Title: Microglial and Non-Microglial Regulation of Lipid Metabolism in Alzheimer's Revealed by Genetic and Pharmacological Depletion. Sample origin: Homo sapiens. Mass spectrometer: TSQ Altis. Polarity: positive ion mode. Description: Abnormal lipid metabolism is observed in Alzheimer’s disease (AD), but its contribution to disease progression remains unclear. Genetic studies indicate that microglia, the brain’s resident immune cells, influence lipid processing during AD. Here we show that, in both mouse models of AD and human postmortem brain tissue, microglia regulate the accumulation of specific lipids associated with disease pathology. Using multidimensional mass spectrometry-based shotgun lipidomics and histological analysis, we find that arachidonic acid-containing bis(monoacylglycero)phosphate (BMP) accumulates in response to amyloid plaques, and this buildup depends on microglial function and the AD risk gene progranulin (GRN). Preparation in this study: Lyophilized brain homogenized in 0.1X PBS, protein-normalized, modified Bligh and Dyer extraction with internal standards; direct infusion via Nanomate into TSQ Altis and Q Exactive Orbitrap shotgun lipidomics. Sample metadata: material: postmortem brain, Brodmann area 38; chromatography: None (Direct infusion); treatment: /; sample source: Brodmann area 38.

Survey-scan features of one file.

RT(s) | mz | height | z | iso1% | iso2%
22 | 909.5 | 3.5e5 | - | - | -
22 | 935.6 | 3.3e5 | 1 | 93 | -
22 | 508.9 | 3.3e5 | - | - | -
22 | 961.4 | 3.2e5 | - | - | -
22 | 968.4 | 2.9e5 | 1 | 94 | -
23 | 596.8 | 4.3e5 | - | - | -
23 | 778.2 | 4.2e5 | - | - | -
23 | 928.3 | 3.9e5 | - | - | -
23 | 956.7 | 3.8e5 | 1 | 95 | -
23 | 588.5 | 3.3e5 | - | - | -
23 | 878.3 | 3.3e5 | - | - | -
23 | 555.0 | 3.3e5 | - | - | -
23 | 601.9 | 3.0e5 | - | - | -
23 | 989.5 | 3.0e5 | - | - | -
23 | 983.3 | 3.0e5 | - | - | -
23 | 863.7 | 2.9e5 | - | - | -
23 | 959.8 | 2.9e5 | - | - | -
23 | 908.6 | 2.8e5 | - | - | -
23 | 907.7 | 2.8e5 | - | - | -
23 | 570.8 | 2.8e5 | - | - | -
23 | 905.2 | 2.7e5 | - | - | -
23 | 954.0 | 2.5e5 | - | - | -
23 | 520.0 | 2.2e5 | - | - | -
23 | 580.1 | 1.9e5 | - | - | -
24 | 529.5 | 3.6e5 | - | - | -
24 | 890.1 | 3.6e5 | - | - | -
24 | 859.6 | 3.5e5 | - | - | -
24 | 897.9 | 3.3e5 | - | - | -
24 | 853.0 | 3.2e5 | - | - | -
24 | 942.2 | 3.2e5 | - | - | -
24 | 857.4 | 3.1e5 | - | - | -
24 | 904.5 | 3.1e5 | - | - | -
24 | 952.2 | 3.0e5 | - | - | -
25 | 570.1 | 3.8e5 | - | - | -
25 | 971.9 | 3.6e5 | - | - | -
25 | 991.7 | 3.6e5 | - | - | -
25 | 997.7 | 3.4e5 | - | - | -
25 | 917.8 | 3.4e5 | - | - | -
25 | 876.9 | 3.3e5 | - | - | -
25 | 964.7 | 2.8e5 | - | - | -
25 | 510.2 | 2.5e5 | - | - | -
26 | 618.9 | 4.2e5 | - | - | -
26 | 875.6 | 3.6e5 | - | - | -
26 | 910.8 | 3.3e5 | - | - | -
26 | 924.0 | 2.8e5 | - | - | -
26 | 556.6 | 2.8e5 | - | - | -
27 | 919.2 | 4.1e5 | - | - | -
27 | 919.7 | 4.1e5 | - | - | -
27 | 967.7 | 3.5e5 | - | - | -
27 | 553.0 | 3.5e5 | - | - | -
27 | 925.0 | 3.2e5 | - | - | -
27 | 548.1 | 3.0e5 | - | - | -
27 | 908.9 | 2.9e5 | - | - | -
27 | 908.1 | 2.8e5 | - | - | -
27 | 921.2 | 2.7e5 | - | - | -
28 | 823.1 | 3.9e5 | - | - | -
28 | 563.9 | 3.9e5 | - | - | -
28 | 916.7 | 3.6e5 | - | - | -
28 | 628.7 | 3.5e5 | - | - | -
28 | 577.6 | 3.5e5 | - | - | -
28 | 971.1 | 2.7e5 | - | - | -
28 | 918.8 | 2.4e5 | - | - | -
29 | 824.1 | 3.3e5 | - | - | -
29 | 578.6 | 3.3e5 | - | - | -
29 | 538.7 | 3.2e5 | - | - | -
29 | 912.3 | 3.1e5 | - | - | -
29 | 534.2 | 2.9e5 | - | - | -
29 | 976.6 | 2.7e5 | - | - | -
29 | 988.5 | 2.5e5 | - | - | -
30 | 901.2 | 3.1e5 | - | - | -
30 | 998.6 | 2.8e5 | - | - | -
30 | 940.3 | 2.7e5 | - | - | -
31 | 927.6 | 2.9e5 | - | - | -
31 | 980.5 | 2.5e5 | - | - | -
31 | 969.7 | 2.5e5 | - | - | -
32 | 729.2 | 4.0e5 | - | - | -
32 | 546.0 | 3.7e5 | - | - | -
32 | 544.9 | 3.2e5 | - | - | -
32 | 975.8 | 3.0e5 | - | - | -
32 | 845.0 | 2.7e5 | - | - | -
33 | 550.8 | 4.3e5 | - | - | -
33 | 747.9 | 4.3e5 | - | - | -
33 | 610.7 | 4.2e5 | - | - | -
33 | 852.0 | 4.1e5 | - | - | -
33 | 874.1 | 3.7e5 | - | - | -
33 | 521.2 | 3.7e5 | - | - | -
33 | 883.9 | 3.7e5 | - | - | -
33 | 972.4 | 3.7e5 | - | - | -
33 | 856.9 | 3.6e5 | - | - | -
33 | 825.9 | 3.6e5 | - | - | -
33 | 987.0 | 3.2e5 | - | - | -
33 | 995.2 | 2.5e5 | - | - | -
34 | 807.2 | 4.2e5 | - | - | -
34 | 865.9 | 3.9e5 | - | - | -
34 | 574.6 | 3.8e5 | - | - | -
34 | 966.2 | 3.4e5 | - | - | -
34 | 943.0 | 3.0e5 | - | - | -
34 | 936.2 | 3.0e5 | - | - | -
34 | 977.5 | 2.9e5 | - | - | -
34 | 935.2 | 2.9e5 | - | - | -
34 | 500.4 | 2.1e5 | - | - | -
35 | 721.7 | 4.2e5 | - | - | -
35 | 570.9 | 3.5e5 | - | - | -
35 | 963.0 | 2.9e5 | - | - | -
35 | 981.8 | 2.9e5 | - | - | -
35 | 888.9 | 2.8e5 | - | - | -
35 | 519.6 | 2.7e5 | - | - | -
36 | 749.3 | 4.4e5 | - | - | -
36 | 576.8 | 4.1e5 | - | - | -
36 | 551.3 | 4.0e5 | - | - | -
36 | 884.4 | 4.0e5 | 1 | 71 | -
36 | 559.2 | 3.7e5 | - | - | -
36 | 913.4 | 3.7e5 | - | - | -
36 | 624.9 | 3.6e5 | - | - | -
36 | 726.2 | 3.5e5 | - | - | -
36 | 870.9 | 3.4e5 | - | - | -
36 | 986.5 | 3.4e5 | - | - | -
36 | 710.0 | 3.3e5 | - | - | -
36 | 720.9 | 2.9e5 | - | - | -
36 | 955.1 | 2.8e5 | - | - | -
36 | 507.1 | 2.7e5 | - | - | -
37 | 867.5 | 3.5e5 | - | - | -
37 | 556.1 | 3.4e5 | - | - | -
37 | 843.0 | 3.4e5 | - | - | -
37 | 970.5 | 3.3e5 | - | - | -
37 | 554.2 | 3.3e5 | - | - | -
37 | 993.6 | 3.1e5 | - | - | -
37 | 912.7 | 3.0e5 | - | - | -
37 | 911.9 | 2.8e5 | - | - | -
37 | 969.3 | 2.8e5 | - | - | -
37 | 990.0 | 2.4e5 | - | - | -
37 | 888.1 | 2.1e5 | - | - | -
37 | 514.2 | 1.9e5 | - | - | -
38 | 706.8 | 3.9e5 | - | - | -
38 | 853.3 | 3.3e5 | - | - | -
38 | 967.2 | 3.1e5 | - | - | -
38 | 975.5 | 2.9e5 | - | - | -
38 | 505.0 | 2.3e5 | - | - | -
38 | 597.6 | 2.2e5 | - | - | -
39 | 676.7 | 4.0e5 | - | - | -
39 | 920.0 | 3.6e5 | - | - | -
39 | 893.1 | 3.5e5 | - | - | -
39 | 905.3 | 3.3e5 | - | - | -
39 | 957.8 | 3.3e5 | - | - | -
39 | 857.7 | 3.2e5 | - | - | -
39 | 972.1 | 3.0e5 | - | - | -
39 | 869.1 | 2.8e5 | - | - | -
39 | 910.1 | 2.8e5 | - | - | -
40 | 702.3 | 4.1e5 | - | - | -
40 | 584.2 | 3.7e5 | - | - | -
40 | 854.6 | 3.7e5 | - | - | -
40 | 942.8 | 3.6e5 | - | - | -
40 | 896.1 | 3.5e5 | - | - | -
40 | 875.1 | 3.3e5 | - | - | -
40 | 985.4 | 3.0e5 | - | - | -
40 | 917.2 | 2.9e5 | - | - | -
40 | 863.2 | 2.9e5 | - | - | -
40 | 964.4 | 2.8e5 | - | - | -
40 | 982.9 | 2.7e5 | - | - | -
41 | 557.3 | 4.2e5 | - | - | -
41 | 831.3 | 3.6e5 | - | - | -
41 | 924.4 | 3.6e5 | - | - | -
41 | 857.4 | 3.2e5 | - | - | -
41 | 886.4 | 3.2e5 | - | - | -
41 | 748.9 | 3.1e5 | - | - | -
41 | 870.0 | 2.9e5 | - | - | -
41 | 937.5 | 2.9e5 | - | - | -
41 | 990.8 | 2.7e5 | - | - | -
41 | 995.9 | 2.3e5 | - | - | -
42 | 658.8 | 4.1e5 | - | - | -
42 | 775.9 | 3.9e5 | - | - | -
42 | 838.5 | 3.9e5 | - | - | -
42 | 598.3 | 3.5e5 | - | - | -
42 | 941.5 | 3.4e5 | - | - | -
42 | 825.1 | 3.3e5 | - | - | -
42 | 560.5 | 2.8e5 | - | - | -
42 | 999.3 | 2.7e5 | - | - | -
42 | 943.1 | 2.7e5 | - | - | -
43 | 590.3 | 4.3e5 | - | - | -
43 | 570.6 | 4.1e5 | - | - | -
43 | 585.5 | 4.1e5 | - | - | -
43 | 654.2 | 3.8e5 | - | - | -
43 | 586.4 | 3.7e5 | - | - | -
43 | 563.3 | 3.7e5 | - | - | -
43 | 751.9 | 3.6e5 | - | - | -
43 | 881.4 | 3.2e5 | - | - | -
43 | 891.2 | 3.1e5 | - | - | -
43 | 976.8 | 3.0e5 | - | - | -
43 | 957.1 | 2.6e5 | - | - | -
44 | 850.1 | 3.7e5 | - | - | -
44 | 887.3 | 3.4e5 | 1 | 78 | -
44 | 898.6 | 3.1e5 | - | - | -
44 | 960.9 | 2.9e5 | - | - | -
45 | 966.7 | 4.4e5 | - | - | -
45 | 827.6 | 4.3e5 | - | - | -
45 | 663.1 | 4.0e5 | - | - | -
45 | 532.2 | 3.7e5 | - | - | -
45 | 944.5 | 3.6e5 | - | - | -
45 | 899.8 | 3.5e5 | - | - | -
45 | 951.3 | 3.3e5 | - | - | -
